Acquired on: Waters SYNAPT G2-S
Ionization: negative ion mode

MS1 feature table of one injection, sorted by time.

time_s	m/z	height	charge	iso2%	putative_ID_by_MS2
104	234.990	5.3e3	-	-
104	333.041	3.5e3	-	-
104	129.019	3.5e3	-	-
104	432.119	2.6e3	-	-
104	347.056	2.6e3	-	-
109	218.995	2.0e5	-	-	C7H7O6S-
109	264.052	1.4e4	-	-
109	315.068	1.3e4	-	-
109	216.032	8.8e3	-	-
109	379.155	6.1e3	-	-
109	246.042	5.9e3	-	-
109	147.066	4.9e3	-	-
109	218.048	4.5e3	-	-
109	203.996	3.5e3	-	-
109	265.090	2.7e3	-	-
112	227.995	1.4e6	-	-	C8H6NO5S-
112	165.041	4.4e5	-	-	C6H5N4O2-
112	301.053	2.2e4	-	-
112	262.073	4.4e3	-	-
112	354.077	4.0e3	-	-
112	202.016	3.7e3	-	-
112	375.088	3.2e3	-	-
117	233.010	2.7e5	-	-	C8H9O6S-
117	220.974	5.4e4	-	-
117	429.096	1.8e4	-	-
117	161.045	1.5e4	-	-
117	357.077	1.2e4	-	-
117	329.083	7.9e3	1	-
117	244.026	7.6e3	-	-
117	419.149	6.0e3	-	-
117	260.020	5.3e3	-	-
117	393.134	4.1e3	-	-
117	345.078	4.1e3	-	-
117	159.066	3.7e3	-	-
117	445.091	3.7e3	-	-
117	391.118	2.9e3	-	-
117	431.111	2.8e3	-	-
121	195.051	2.0e6	-	-	C7H7N4O3-
121	137.024	1.1e5	-	-
121	232.974	9.3e4	-	-
